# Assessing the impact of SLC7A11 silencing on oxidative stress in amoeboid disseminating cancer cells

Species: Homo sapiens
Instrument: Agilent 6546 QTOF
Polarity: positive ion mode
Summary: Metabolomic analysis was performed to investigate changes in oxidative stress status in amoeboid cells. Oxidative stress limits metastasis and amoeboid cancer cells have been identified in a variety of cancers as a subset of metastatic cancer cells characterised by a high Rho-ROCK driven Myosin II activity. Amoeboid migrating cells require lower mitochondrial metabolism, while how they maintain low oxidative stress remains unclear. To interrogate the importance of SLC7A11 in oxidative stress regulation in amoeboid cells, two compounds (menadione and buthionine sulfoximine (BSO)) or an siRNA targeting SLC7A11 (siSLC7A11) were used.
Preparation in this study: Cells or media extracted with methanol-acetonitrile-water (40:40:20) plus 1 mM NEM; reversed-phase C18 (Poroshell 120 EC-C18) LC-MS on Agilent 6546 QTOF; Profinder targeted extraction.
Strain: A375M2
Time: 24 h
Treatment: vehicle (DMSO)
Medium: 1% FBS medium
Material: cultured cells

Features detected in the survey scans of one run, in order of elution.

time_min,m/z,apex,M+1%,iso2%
4.24,486.043,6.3e3,-,-
4.24,571.081,5.9e3,-,-
4.24,124.990,5.6e3,-,-
4.24,100.010,5.6e3,-,-
4.24,167.018,5.4e3,-,-
4.24,229.153,5.2e3,-,-
4.24,122.059,5.1e3,-,-
4.26,138.065,1.5e4,-,-
4.26,465.066,1.5e4,-,-
4.26,635.133,1.4e4,-,-
4.26,423.006,1.3e4,-,-
4.26,629.116,1.2e4,-,-
4.26,503.023,1.2e4,-,-
4.26,105.000,1.1e4,-,-
4.26,509.040,1.1e4,-,-
4.26,195.001,1.0e4,-,-
4.26,110.071,9.9e3,-,-
4.26,248.030,8.1e3,-,-
4.26,448.085,7.7e3,-,-
4.26,613.148,7.4e3,-,-
4.26,657.115,7.3e3,-,-
4.26,230.980,6.8e3,-,-
4.26,107.072,6.7e3,-,-
4.26,187.106,6.4e3,-,-
4.26,379.067,6.3e3,-,-
4.26,651.099,6.2e3,-,-
4.26,111.007,6.2e3,-,-
4.26,313.063,5.8e3,-,-
4.26,901.156,5.2e3,-,-
4.26,250.037,5.0e3,-,-
4.26,781.080,4.9e3,-,-
4.26,137.046,4.9e3,-,-
4.27,405.025,2.4e4,-,-
4.27,241.153,2.1e4,-,-
4.27,731.101,9.9e3,-,-
4.27,400.118,9.8e3,-,-
4.27,424.099,9.6e3,-,-
4.27,186.021,7.9e3,-,-
4.27,368.146,6.5e3,-,-
4.27,714.122,5.2e3,-,-
